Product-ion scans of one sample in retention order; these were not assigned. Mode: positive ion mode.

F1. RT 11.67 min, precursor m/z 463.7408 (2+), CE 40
81.0704 21.3
86.0969 77.1
95.0860 23.0
124.9999 21.5
163.0154 26.1
213.9176 22.6
236.9153 24.0
292.9047 27.7
309.6227 20.3
310.9152 57.5
369.9887 29.3
425.1520 82.3
440.7374 40.1
443.1625 91.5
449.1512 24.4
463.7405 100.0
502.3290 86.4
575.5032 33.7

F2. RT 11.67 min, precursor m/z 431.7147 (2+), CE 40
84.9603 12.5
136.9312 14.5
154.9418 12.9
210.9680 9.5
306.2792 7.6
319.1945 21.0
337.2048 10.7
350.2369 9.4
362.2369 14.5
408.7118 100.0
409.2137 43.8
409.7182 18.8
422.7087 10.9
424.1923 14.0
431.7144 46.2
442.2025 7.1
455.1873 6.3
473.1973 11.9

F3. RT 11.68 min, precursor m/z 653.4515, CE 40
56.9656 27.3
76.9491 29.4
81.0703 31.3
84.9600 26.4
99.8552 28.1
158.9281 39.7
214.9168 34.9
232.9284 76.3
300.9716 91.3
317.1793 95.6
319.1957 100.0
337.2038 84.8

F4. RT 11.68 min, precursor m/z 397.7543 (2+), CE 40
56.9655 11.6
57.0707 3.2
71.0736 5.9
86.0969 37.3
124.9999 12.9
163.0155 14.5
181.0260 3.0
184.0735 5.4
311.1893 3.3
313.2049 7.9
319.1940 100.0
337.2046 54.0
351.2205 7.5
419.2554 3.8
476.3135 6.6
478.3288 61.5
502.3290 4.9

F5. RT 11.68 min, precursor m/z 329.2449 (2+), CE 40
55.0550 21.0
56.9655 43.4
67.0549 41.6
69.0705 29.7
81.0704 41.4
84.9602 41.1
93.0705 20.5
95.0860 37.1
131.0017 41.6
149.0122 40.5
197.1194 50.5
232.9283 40.5
250.9390 19.5
319.1944 100.0
321.2099 41.1
329.2433 70.4
337.2049 64.0
339.2206 49.7

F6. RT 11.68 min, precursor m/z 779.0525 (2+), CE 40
124.9999 21.9
136.9311 36.8
146.9816 8.1
154.9418 23.5
163.0153 8.8
184.0734 100.0
192.9575 12.4
210.9680 21.4
319.1943 17.5
337.2051 10.8
455.1872 23.2
473.1977 60.2
474.2000 11.7
478.3293 16.1
502.3290 10.5
504.3427 10.4
719.4627 7.9
779.0510 19.7

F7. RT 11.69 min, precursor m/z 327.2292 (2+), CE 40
56.9655 21.2
67.0549 9.8
81.0705 10.7
84.9602 7.6
93.0703 6.5
95.0860 9.5
131.0018 7.5
149.0123 9.2
196.1117 12.6
197.1197 11.4
232.9283 13.5
295.1945 22.7
313.2049 100.0
314.2085 9.5
317.1790 31.2
319.1945 17.2
331.2156 29.0
337.2044 10.5

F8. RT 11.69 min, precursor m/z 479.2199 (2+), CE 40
86.0968 29.4
87.1000 7.5
124.9999 11.8
136.9309 7.2
154.9415 7.3
163.0153 12.1
192.8888 7.7
210.8990 6.8
232.9280 5.8
300.0835 9.9
309.0889 10.2
319.1936 11.5
337.2046 6.3
400.9467 7.5
456.2162 100.0
456.7180 43.6
457.2214 8.8
473.1285 6.4

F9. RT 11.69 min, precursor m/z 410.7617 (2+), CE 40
69.0705 12.5
81.0704 14.2
86.0969 51.6
95.0859 13.3
97.0652 39.0
109.0650 44.6
124.9999 16.3
158.9276 12.1
163.0153 19.5
232.9282 20.2
319.1943 100.0
320.1981 13.2
321.2099 17.6
337.2047 69.9
339.2202 24.0
502.3288 67.7
503.3312 12.4
504.3438 24.6

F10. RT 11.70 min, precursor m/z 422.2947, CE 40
56.9655 10.6
84.9602 48.9
98.9756 5.4
158.9279 9.4
214.9180 4.3
232.9282 10.2
250.9382 5.7
300.9639 11.2
374.2734 15.5
376.2885 37.6
377.2862 4.9
390.2674 4.2
392.2832 17.7
394.2990 100.0
395.3018 12.8
398.7303 15.8
399.2325 6.2
422.2934 100.0

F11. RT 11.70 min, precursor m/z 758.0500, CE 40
60.0815 3.6
86.0969 20.9
124.9998 17.6
184.0732 100.0

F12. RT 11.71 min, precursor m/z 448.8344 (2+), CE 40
84.9602 10.6
136.9312 10.0
154.9419 10.9
160.9235 43.4
178.9341 12.4
188.9185 83.9
206.9291 100.0
214.9179 11.5
224.9397 38.5
232.9280 19.3
318.8765 19.0
319.1947 12.0
336.8867 70.4
354.8976 46.1
425.2161 29.7
425.7173 17.5
448.8324 12.5
466.8464 10.0

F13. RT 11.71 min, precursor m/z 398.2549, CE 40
56.9656 17.7
57.0707 3.4
71.0736 7.9
71.9526 3.3
86.0970 41.9
98.9846 3.8
110.9757 5.5
125.0000 15.0
163.0156 15.2
180.9571 3.2
184.0740 5.9
313.2049 9.6
319.1944 100.0
320.1978 10.8
337.2049 59.3
338.2080 6.1
351.2210 4.5

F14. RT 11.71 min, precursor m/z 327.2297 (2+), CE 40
56.9636 7.5
56.9671 10.9
67.0567 6.9
81.0724 9.3
95.0880 7.4
131.0040 8.2
149.0147 9.0
196.1116 14.7
197.1194 10.4
232.9283 12.4
295.1946 22.5
313.2048 100.0
314.2085 9.7
317.1787 34.0
318.1822 6.8
319.1942 19.9
331.2155 27.7
337.2046 11.6

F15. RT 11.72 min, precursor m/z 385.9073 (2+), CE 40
56.9656 26.2
84.9602 31.4
85.0286 19.5
97.0290 23.1
158.9276 26.6
214.9176 22.3
232.9280 65.2
241.1105 26.7
250.9379 21.0
313.2045 28.9
321.2100 62.0
322.2130 20.5
339.2207 100.0
340.2255 24.9
353.1966 36.8
369.7726 21.4
371.2130 21.1
478.3285 18.9

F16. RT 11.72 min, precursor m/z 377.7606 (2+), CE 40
56.9655 7.6
57.0707 2.1
69.0341 2.1
85.0288 2.5
97.0288 5.0
98.9758 8.2
140.0229 2.3
158.9278 2.1
158.9965 5.1
213.7112 3.6
213.7367 3.3
214.9182 3.0
232.9286 2.1
233.9322 2.1
283.1945 8.2
336.2207 4.3
354.2309 3.6
377.7603 100.0

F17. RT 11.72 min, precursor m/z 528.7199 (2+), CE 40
84.9602 39.5
86.0969 35.6
95.0860 12.7
158.9279 41.4
186.9229 23.7
204.9334 17.0
214.9177 39.1
232.9283 100.0
250.9387 44.8
292.9047 11.9
310.9152 27.1
481.9362 71.9
502.3293 16.2
514.3295 14.8
528.7195 36.0
575.5031 44.3
576.5075 13.4
842.5219 24.9

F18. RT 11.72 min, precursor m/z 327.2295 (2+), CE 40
56.9640 12.3
56.9676 7.9
67.0572 5.2
81.0729 7.4
95.0886 6.5
131.0047 7.8
149.0152 9.6
196.1115 14.7
197.1195 10.1
232.9282 11.7
295.1944 21.8
313.2048 100.0
314.2088 9.0
317.1786 32.4
318.1825 6.2
319.1944 20.0
331.2154 30.2
337.2047 13.2

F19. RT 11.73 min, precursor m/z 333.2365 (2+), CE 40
56.9655 10.4
57.0707 16.9
67.0550 8.5
71.0862 10.2
81.0703 8.5
84.9602 13.0
158.9277 10.5
204.9335 8.2
214.1219 13.5
214.9887 16.0
232.9283 17.9
241.1112 32.5
259.1214 11.3
295.1096 20.9
313.2055 10.9
333.2376 100.0
353.1997 18.6
371.2120 7.8

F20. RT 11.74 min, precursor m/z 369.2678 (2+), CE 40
56.9633 4.6
56.9669 9.5
84.9573 5.7
84.9638 3.8
158.9247 5.9
214.9188 3.7
232.9284 11.1
250.9385 4.3
300.9584 4.8
317.1777 4.8
335.1653 6.2
337.1831 11.4
337.2414 32.2
338.2469 4.1
355.1959 8.1
355.2517 100.0
356.2568 12.2
373.2626 18.0

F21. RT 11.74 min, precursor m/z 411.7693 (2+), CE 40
69.0705 21.0
81.0705 19.8
86.0969 62.5
95.0860 18.0
97.0652 86.4
109.0651 95.2
124.9999 21.2
163.0156 23.6
319.1944 100.0
320.1979 26.3
321.2101 46.0
337.2049 65.3
338.2075 16.5
339.2205 65.4
502.3287 54.7
503.3323 21.8
504.3440 61.6
505.3477 12.6

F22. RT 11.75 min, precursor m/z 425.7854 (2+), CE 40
84.9602 13.6
86.0969 52.1
125.0002 15.6
158.9281 15.0
163.0154 18.1
214.0745 14.0
214.9186 11.9
232.9282 32.2
250.9389 11.9
319.1944 100.0
320.1970 12.7
337.2048 75.5
338.2078 10.1
349.2413 20.0
367.2516 17.9
502.3293 16.6
532.3760 71.9
533.3789 18.4

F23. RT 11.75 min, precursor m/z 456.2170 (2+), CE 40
81.0341 6.7
109.0287 8.0
136.9310 15.9
154.9416 15.2
172.9523 8.9
213.9145 13.7
232.9281 7.1
298.9839 8.8
300.0842 14.9
309.0894 31.0
313.2055 17.7
316.9951 8.6
319.1944 20.5
337.2050 11.8
425.1525 21.0
443.1620 21.9
456.2171 100.0
473.1290 9.4

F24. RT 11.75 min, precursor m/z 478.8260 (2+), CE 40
71.0736 13.7
71.0861 7.0
81.0704 6.4
86.0969 100.0
95.0859 9.4
98.9844 6.1
124.9999 34.1
154.9416 5.8
163.0154 40.9
181.0261 7.5
184.0734 13.7
192.8889 5.8
300.0840 7.3
309.0894 9.9
319.1943 9.3
419.2555 12.4
456.2166 85.8
456.7187 23.4

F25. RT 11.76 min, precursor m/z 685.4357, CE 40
56.9655 1.7
67.9860 1.5
84.9600 2.5
158.9283 3.1
186.9213 2.0
214.9173 3.5
232.9277 8.3
250.9382 3.6
300.9658 14.6
336.2227 2.6
354.2351 1.7
362.8872 3.6
378.2602 1.9
380.8935 3.0
396.2406 2.1
446.2275 2.0
630.9874 1.6
685.4345 100.0

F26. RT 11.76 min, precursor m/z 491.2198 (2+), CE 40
136.9311 9.1
154.9418 8.5
158.9279 12.5
186.9228 11.5
192.8889 9.2
214.9176 20.9
232.9282 31.6
250.9388 9.9
300.0836 11.9
309.0890 15.2
319.1944 24.6
337.2047 15.6
362.8859 16.1
380.8962 9.1
400.9469 11.1
468.2170 100.0
468.7191 43.8
473.1290 11.3

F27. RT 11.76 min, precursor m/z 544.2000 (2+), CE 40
84.9603 25.6
95.0856 8.4
158.9282 22.2
186.9224 20.5
204.9340 9.4
214.9171 28.5
232.9283 58.4
250.9387 20.1
274.0515 13.1
300.9600 22.6
319.1945 20.7
337.2042 11.7
498.1925 34.3
498.6931 12.6
507.1989 100.0
507.7005 43.1
530.3008 23.2
710.8226 7.8

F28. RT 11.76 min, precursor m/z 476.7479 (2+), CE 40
81.0703 37.3
84.9601 38.7
86.0969 100.0
95.0860 30.2
124.9999 34.9
158.9278 47.8
163.0154 36.1
186.9227 43.7
213.4727 44.6
214.9175 36.3
232.9282 85.9
250.9387 31.7
310.9165 31.3
319.1939 51.1
337.2039 31.8
449.1516 35.6
476.7472 67.2
502.3296 30.3

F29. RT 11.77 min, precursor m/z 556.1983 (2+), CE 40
84.9603 24.2
158.9278 32.3
186.9228 22.9
204.9334 16.7
214.6017 29.9
214.9178 47.5
232.9283 100.0
250.9387 29.6
319.1935 19.7
362.8861 24.9
380.8959 15.2
474.8343 25.7
492.8448 13.4
510.1937 50.4
510.6948 22.6
519.1981 12.8
537.5059 67.0
538.5117 18.9

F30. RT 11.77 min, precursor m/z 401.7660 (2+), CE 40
56.9656 20.8
60.9585 20.0
84.9603 16.9
86.0970 76.2
125.0001 26.5
163.0153 30.5
232.9284 30.9
322.2142 19.8
325.2028 47.9
337.2421 35.4
340.2242 28.8
343.2134 78.0
355.2527 91.2
356.2576 21.3
373.2634 17.8
478.3289 100.0
479.3323 55.1
480.3344 29.5

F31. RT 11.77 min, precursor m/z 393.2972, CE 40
56.9656 9.1
84.9602 31.2
97.0288 3.7
98.9758 7.9
158.9278 40.0
176.9385 14.5
186.9229 14.0
204.9334 13.9
214.9178 19.5
232.9282 77.3
246.9437 7.6
250.9388 35.1
264.9547 4.2
283.1944 6.5
362.8864 4.1
377.7604 100.0
378.2622 25.5
393.2971 51.0

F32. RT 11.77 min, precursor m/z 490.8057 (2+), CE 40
158.9279 11.7
186.9230 9.8
192.8888 7.7
214.9177 18.9
232.9282 34.3
250.9388 10.2
300.0839 11.2
309.0892 14.5
319.1942 23.5
337.2048 12.4
362.8859 17.6
380.8963 9.6
400.9471 10.0
467.2100 9.0
468.2168 100.0
468.7188 27.4
473.1294 10.1
599.5027 7.7

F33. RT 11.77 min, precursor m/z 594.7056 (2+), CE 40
84.9601 17.9
86.0968 26.2
95.0860 10.5
125.0000 10.1
158.9276 39.1
180.9575 10.1
186.9225 24.1
204.9333 12.8
213.5294 26.9
214.9174 52.9
232.9279 100.0
250.9384 37.9
310.9153 14.6
362.8860 15.5
576.5057 12.2
577.5179 29.4
594.7021 33.9
611.8931 59.7

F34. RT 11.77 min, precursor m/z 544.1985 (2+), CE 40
84.9601 32.4
95.0859 7.9
158.9285 23.7
186.9227 16.2
204.9338 9.6
214.5062 45.4
214.9173 24.1
232.9283 55.2
250.9377 16.6
300.9551 10.9
319.1949 24.9
337.2044 15.8
473.1256 7.2
498.1950 32.5
498.6961 8.7
507.1987 100.0
507.6992 29.6
530.3027 24.5

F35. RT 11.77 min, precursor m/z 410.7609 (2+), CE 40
69.0705 20.9
81.0703 18.7
86.0968 46.4
95.0859 19.0
97.0651 90.3
109.0650 100.0
123.0804 12.8
124.9999 16.2
163.0153 17.2
213.4477 13.6
232.9282 20.3
319.1940 96.3
321.2098 23.9
337.2045 63.5
339.2202 31.3
387.1903 15.3
502.3284 62.0
504.3437 31.6

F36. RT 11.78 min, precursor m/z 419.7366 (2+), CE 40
86.0970 5.5
98.9758 19.1
110.9756 15.4
128.9861 6.1
163.0157 5.8
200.0900 5.3
217.5988 5.5
226.6037 15.0
232.6037 6.8
235.6089 8.3
283.1956 7.5
295.1953 7.6
396.7343 100.0
397.2361 38.3
397.7366 6.4
405.7393 14.8
406.2403 6.0
419.7363 21.8

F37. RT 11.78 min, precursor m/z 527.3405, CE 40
56.9655 5.9
84.9602 100.0
86.0970 3.2
102.9707 5.8
158.9279 12.0
186.9229 5.6
204.9344 3.5
214.9180 7.3
216.7801 7.6
232.9282 16.3
250.9385 7.5
495.3149 14.6
513.3253 84.7
514.3295 3.5
527.3386 8.2

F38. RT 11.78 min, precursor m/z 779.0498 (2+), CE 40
125.0033 12.3
136.9214 8.0
136.9346 42.3
154.9455 36.1
172.9566 15.5
184.0574 7.6
184.0778 69.9
192.9622 13.3
210.9725 31.0
228.9832 15.3
319.1942 24.6
337.2043 16.1
455.1866 38.9
456.1893 7.8
473.1972 100.0
474.2003 19.5
478.3282 10.6
779.0483 7.9

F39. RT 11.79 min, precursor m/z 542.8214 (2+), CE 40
84.9602 32.9
104.1074 13.3
158.9278 33.1
186.9229 28.0
204.9334 14.6
213.5354 14.7
214.9177 47.9
232.9283 100.0
250.9389 42.7
282.9047 15.6
362.8846 15.2
412.8624 12.9
474.8327 35.9
492.8428 26.6
511.2859 11.5
512.6925 21.5
515.3597 11.7
529.2971 44.9

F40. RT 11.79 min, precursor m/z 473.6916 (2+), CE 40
84.9602 29.0
86.0969 17.7
158.9279 22.1
186.9230 18.3
213.3270 20.8
214.9176 25.0
232.9283 49.6
238.8941 16.6
250.9385 18.6
256.9048 14.5
317.1782 15.7
350.2361 19.2
362.2366 52.9
362.8862 18.2
447.1354 16.2
473.6872 100.0
500.3130 14.8
585.1444 58.8

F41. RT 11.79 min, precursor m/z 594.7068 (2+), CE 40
84.9601 21.2
86.0969 28.1
95.0859 9.9
158.9276 36.0
186.9229 23.7
204.9332 15.5
213.3798 19.7
214.9175 54.2
232.9280 100.0
250.9386 40.1
310.9154 18.0
362.8867 13.8
380.8961 11.0
482.8145 12.9
576.5079 12.2
577.5181 33.0
594.7017 32.7
611.8934 64.4

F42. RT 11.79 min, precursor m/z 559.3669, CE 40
56.9656 6.0
84.9601 100.0
102.9703 6.4
158.9280 8.5
186.9229 5.3
188.9191 4.1
214.9169 6.8
232.9278 15.5
250.9376 5.9
362.8854 3.6
495.3154 15.7
513.3248 94.4
514.3297 10.3
527.3421 8.6
531.3357 45.1
532.3414 4.4
545.3552 5.1

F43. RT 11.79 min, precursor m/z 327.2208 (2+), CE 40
56.9662 19.0
67.0556 10.8
81.0704 9.8
84.9602 10.7
95.0859 8.8
131.0016 8.1
149.0119 8.9
196.1114 12.8
197.1191 9.5
232.9281 14.8
295.1945 22.9
313.2045 100.0
314.2084 8.4
317.1785 30.9
319.1940 17.8
327.2244 29.2
331.2153 31.8
337.2045 12.1

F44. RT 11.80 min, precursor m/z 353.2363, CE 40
56.9656 20.1
71.9526 4.3
84.9603 4.0
110.9757 4.9
215.2295 3.8
321.2101 68.9
322.2142 5.3
339.2206 100.0
340.2241 8.2

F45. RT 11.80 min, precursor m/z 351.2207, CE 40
56.9655 15.5
71.9525 3.5
84.9602 6.2
90.9771 5.3
110.9755 4.6
132.9285 8.2
160.9234 16.5
178.9341 5.7
188.9184 13.5
206.9290 24.6
224.9395 13.7
318.8760 3.7
319.1942 100.0
320.1975 9.9
336.8867 13.8
337.2047 68.8
338.2056 7.0
351.2203 9.2

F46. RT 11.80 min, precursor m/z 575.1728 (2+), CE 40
81.0704 92.7
83.0861 28.6
84.9601 31.9
93.0704 28.1
95.0859 100.0
109.1015 42.0
158.9279 24.9
213.4465 65.4
214.9176 37.4
232.9279 72.7
319.1946 74.3
337.2053 41.5
474.8329 25.1
480.1494 22.9
492.8449 23.6
524.1577 28.4
552.1652 30.2
575.1749 77.6

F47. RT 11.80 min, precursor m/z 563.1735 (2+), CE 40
84.9602 41.4
158.9278 22.4
186.9232 18.7
213.3584 63.9
214.9179 35.8
232.9285 59.5
250.9392 21.6
313.2035 15.4
319.1944 42.3
337.2057 31.9
400.9479 16.5
416.0460 16.1
477.1517 15.9
512.1572 16.7
517.1697 22.0
540.1682 37.5
549.1734 18.2
563.1721 100.0

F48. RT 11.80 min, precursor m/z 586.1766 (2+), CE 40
84.9605 36.9
86.0967 18.9
158.9278 30.9
186.9232 18.0
213.3114 18.3
213.3509 39.3
214.9175 38.0
220.8835 15.4
232.9286 72.4
238.8950 25.4
250.9381 27.1
256.9047 35.8
319.1945 33.9
337.2039 22.9
443.1621 19.3
563.1724 100.0
563.6721 52.1
595.9157 17.6

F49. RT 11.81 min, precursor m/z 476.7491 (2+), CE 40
67.0550 32.6
81.0705 37.8
84.9603 38.2
86.0969 100.0
95.0859 32.1
125.0000 32.2
158.9279 43.8
186.9227 44.8
214.2030 33.3
214.9179 36.2
232.9284 80.1
310.9177 34.5
319.1942 53.6
337.2049 36.3
395.1770 37.8
449.1530 40.5
451.1675 34.9
504.3444 35.3

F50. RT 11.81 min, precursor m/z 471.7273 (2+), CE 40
67.0548 29.1
81.0704 31.8
86.0969 60.6
95.0859 30.7
213.3362 51.6
252.8871 28.0
270.8975 33.7
313.2051 35.7
319.1935 38.3
326.8878 55.3
337.2053 30.1
385.9617 50.2
441.1258 42.4
448.7249 33.9
449.2090 100.0
456.2154 36.5
502.3285 56.4
575.5015 53.4

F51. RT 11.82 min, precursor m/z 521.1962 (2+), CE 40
81.0705 4.6
84.9603 7.1
216.4359 5.1
232.9283 7.0
274.0528 8.8
313.2044 7.2
319.1939 16.5
337.2049 12.2
447.1767 5.4
449.1284 5.0
456.1829 5.2
475.1927 6.1
484.1963 5.8
498.1927 33.4
498.6943 14.6
507.1984 100.0
507.7002 38.6
508.2016 6.1

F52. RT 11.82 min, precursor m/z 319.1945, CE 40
56.9646 18.0
56.9681 3.5
71.9514 4.7
84.9590 10.0
97.9665 3.0
110.9742 6.6
128.9860 5.1
132.9286 7.1
158.9280 2.9
160.9237 11.6
178.9346 5.4
188.9186 6.3
206.9292 18.4
218.8675 2.3
224.9398 10.4
260.1125 3.0
300.9521 2.6
319.1944 100.0

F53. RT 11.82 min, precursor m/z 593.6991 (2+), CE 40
84.9604 19.8
86.0970 25.5
158.9279 38.4
186.9227 23.4
204.9332 12.7
213.3580 44.9
214.9178 44.8
232.9284 100.0
250.9389 44.2
310.3096 13.4
310.9157 12.3
319.1943 11.7
362.8856 14.3
380.8975 11.6
575.5037 28.7
593.6969 34.9
611.8939 55.6
972.4759 11.7

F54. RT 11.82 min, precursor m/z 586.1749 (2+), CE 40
84.9600 39.2
86.0969 26.2
158.9278 30.6
186.9229 22.9
204.9332 16.1
214.9178 27.2
215.8113 55.7
232.9283 83.7
238.8941 27.3
250.9385 42.6
256.9052 32.5
319.1954 38.0
337.2038 22.9
443.1627 16.5
540.1654 17.3
563.1713 100.0
563.6744 34.3
595.9157 16.5

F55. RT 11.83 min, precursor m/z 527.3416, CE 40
56.9656 5.0
84.9602 100.0
102.9705 5.1
158.9277 9.0
186.9220 4.3
214.9179 5.6
232.9283 15.8
236.9214 3.0
250.9384 5.9
495.3138 15.7
513.3251 90.0
514.3303 3.4
527.3412 9.7

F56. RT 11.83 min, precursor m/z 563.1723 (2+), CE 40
84.9601 42.7
158.9276 25.3
186.9226 19.6
214.8353 33.8
214.8616 16.4
214.9173 36.1
232.9282 68.8
250.9384 21.2
313.2043 19.2
319.1942 52.0
337.2062 29.5
400.9474 20.5
443.1622 18.4
512.1568 23.1
517.1700 19.9
540.1672 38.8
549.1756 23.6
563.1724 100.0

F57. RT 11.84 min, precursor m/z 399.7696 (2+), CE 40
56.9656 21.2
71.0736 9.8
86.0969 60.1
125.0000 22.5
163.0155 22.6
184.0737 8.2
214.6351 13.3
313.2046 17.7
319.1943 28.7
320.1978 21.2
321.2102 71.5
322.2137 12.9
337.2046 16.9
338.2082 14.7
339.2205 96.1
340.2236 15.7
478.3292 100.0
479.3326 40.8

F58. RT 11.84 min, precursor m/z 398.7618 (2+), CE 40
56.9656 14.8
71.0737 7.9
86.0970 53.5
125.0000 17.2
163.0156 20.7
184.0736 7.1
295.1950 5.1
313.2050 13.9
319.1945 97.8
320.1977 15.7
321.2104 28.7
337.2050 59.7
338.2066 10.2
339.2208 37.9
419.2559 6.9
478.3292 100.0
479.3326 16.2
502.3277 4.9

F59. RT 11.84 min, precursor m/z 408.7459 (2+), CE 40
84.9602 23.6
86.0970 7.1
158.9279 39.5
176.9386 6.2
186.9229 31.8
204.9335 12.1
214.6929 5.2
214.9177 54.0
232.9282 100.0
246.9441 6.9
250.9388 32.5
317.1788 21.8
319.1940 4.5
344.8755 12.6
362.8859 51.1
376.9015 4.6
380.8967 29.4
500.3130 10.4

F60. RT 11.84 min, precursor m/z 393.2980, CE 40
56.9651 6.0
84.9602 39.3
158.9279 54.3
176.9384 16.0
186.9228 18.0
204.9336 16.4
214.9177 25.9
222.9437 4.4
232.9282 100.0
233.9318 3.4
246.9439 9.5
250.9388 45.7
264.9550 4.5
283.1948 3.7
366.2682 5.4
377.7605 43.4
378.2623 13.9
393.2979 27.1

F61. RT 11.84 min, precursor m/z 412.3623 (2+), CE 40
86.0970 37.0
97.0652 50.3
109.0651 51.8
232.9285 32.8
236.9208 21.6
282.9050 29.3
319.1945 34.3
320.1982 21.6
321.2106 22.4
337.2053 24.4
338.2090 16.2
339.2207 35.2
340.2246 17.9
366.8802 18.4
412.3657 100.0
503.3329 18.7
504.3441 26.6
505.3482 22.1

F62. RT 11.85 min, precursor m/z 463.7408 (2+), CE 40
67.0549 20.8
81.0705 24.0
86.0970 80.5
95.0860 23.9
125.0000 26.3
163.0155 25.7
236.9153 20.2
309.6236 24.5
310.9156 63.2
313.2049 24.0
328.9260 27.2
369.9885 32.7
425.1523 80.8
440.7383 32.9
443.1632 85.6
463.7413 100.0
502.3293 72.5
575.5027 33.4

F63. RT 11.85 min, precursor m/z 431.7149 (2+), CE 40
84.9602 12.9
136.9311 15.5
154.9418 14.0
210.9678 7.6
306.2784 6.3
319.1945 20.7
337.2046 12.6
350.2366 10.4
362.2368 13.2
408.7119 100.0
409.2133 43.9
409.7185 32.4
422.7100 12.0
424.1934 12.8
431.7143 42.2
442.2035 6.8
455.1887 6.3
473.1981 10.9

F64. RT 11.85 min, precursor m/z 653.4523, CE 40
84.9597 23.2
158.9285 23.0
232.9286 47.1
300.9634 100.0
317.1809 29.6
365.8379 17.7
457.9340 19.2
578.2816 23.2

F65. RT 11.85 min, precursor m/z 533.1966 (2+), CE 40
84.9603 12.5
158.9277 7.5
214.9171 8.1
232.9284 15.7
238.8937 6.3
250.9393 7.0
274.0521 8.5
300.9676 9.9
319.1947 29.5
337.2051 20.4
459.1793 8.2
473.1233 8.6
487.1927 14.4
510.1937 100.0
510.2670 6.9
510.6951 37.2
519.1992 28.4
519.7039 9.1

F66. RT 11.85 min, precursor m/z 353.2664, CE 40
56.9655 21.0
84.9601 6.0
110.9757 4.0
158.9279 3.5
216.7813 5.2
232.9285 4.2
321.2100 58.8
322.2145 6.2
339.2204 100.0
340.2239 11.7
353.2664 13.5

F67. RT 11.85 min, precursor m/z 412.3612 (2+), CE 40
86.0970 34.5
97.0652 48.9
109.0651 49.0
110.0684 17.5
158.9277 16.6
232.9282 33.2
236.9212 20.9
282.9053 28.7
319.1946 30.3
320.1984 18.1
321.2106 21.8
337.2049 24.4
339.2205 31.5
366.8793 19.6
412.3657 100.0
503.3313 16.3
504.3422 23.4
505.3484 22.5

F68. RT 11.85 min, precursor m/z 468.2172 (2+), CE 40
84.9603 19.4
136.9310 20.8
154.9410 15.9
158.9284 15.1
213.9730 21.5
214.9172 15.3
232.9282 41.8
250.9390 14.1
298.9834 14.2
300.0835 24.7
309.0899 39.2
316.9941 12.7
319.1950 47.2
337.2047 33.9
337.2716 16.5
468.2166 100.0
473.1294 17.3
599.1591 11.7

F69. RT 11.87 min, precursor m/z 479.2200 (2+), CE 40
86.0939 8.9
86.1007 6.2
136.9275 5.7
154.9381 7.1
163.0119 5.8
192.8854 5.4
210.8996 6.0
232.9280 5.3
298.9831 5.5
300.0840 9.7
309.0894 10.3
319.1942 11.4
337.2055 6.2
400.9474 6.9
456.2169 100.0
456.7188 43.7
457.2216 7.3
473.1287 7.5

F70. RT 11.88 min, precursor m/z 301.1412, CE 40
56.9653 3.5
84.9603 24.1
158.9273 2.9
198.8542 11.7
198.9043 3.8
204.8897 3.4
216.0196 8.8
216.0457 3.8
222.8997 12.6
226.8492 3.7
240.9098 14.9
244.8605 10.6
254.8445 9.9
254.8941 4.4
272.8549 18.8
272.9033 4.8
273.0276 4.8
301.1410 100.0

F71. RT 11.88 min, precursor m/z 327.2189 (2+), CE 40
56.9655 18.3
67.0548 6.1
81.0703 6.5
84.9602 14.1
95.0858 6.8
196.1121 7.0
197.1194 5.7
232.9276 9.1
295.1945 23.2
300.9715 7.5
312.8964 6.0
313.2047 100.0
314.2079 10.2
317.1784 19.8
319.1946 12.8
327.2235 20.5
331.2152 36.5
337.2038 7.8

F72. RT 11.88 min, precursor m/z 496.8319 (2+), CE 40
84.9602 24.5
86.0969 10.1
104.1075 12.1
158.9279 30.4
184.0735 21.4
186.9229 26.4
204.9334 13.0
214.9179 46.2
215.1864 13.9
222.9000 10.0
232.9283 100.0
250.9388 38.0
352.8574 19.3
370.8682 20.5
457.2244 13.3
464.8021 13.0
482.8147 26.2
500.8264 12.7

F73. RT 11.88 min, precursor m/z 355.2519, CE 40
56.9655 21.9
73.0473 6.6
81.0704 4.8
84.9602 19.2
158.9278 12.6
176.9389 4.5
186.9235 5.5
204.9334 5.2
210.9226 5.7
232.9285 14.9
250.9374 6.3
300.9720 7.1
323.1869 7.8
323.2251 22.5
340.8800 4.7
340.9262 4.4
341.2364 100.0
342.2394 12.0

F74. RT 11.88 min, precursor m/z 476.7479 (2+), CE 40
67.0549 44.8
81.0706 55.3
84.9603 43.0
86.0969 100.0
95.0860 38.5
124.9998 31.9
158.9279 55.8
163.0150 31.8
186.9227 65.7
213.9082 39.0
214.9177 41.4
232.9283 97.5
250.9387 41.1
319.1946 50.5
337.2051 34.3
395.1764 46.6
449.1505 36.6
504.3438 32.2

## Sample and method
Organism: Triticum aestivum
MS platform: Thermo Q Exactive HF-X Orbitrap
Extract: 80% methanol
Material: grain
Strain: Zhoumai 22
Method: positive polarity, C18
This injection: cultivar: ZM22; chromatography: Reversed phase; Thermo Hypersil GOLD C18 (100 x 2.1mm, 1.9um)
Dataset: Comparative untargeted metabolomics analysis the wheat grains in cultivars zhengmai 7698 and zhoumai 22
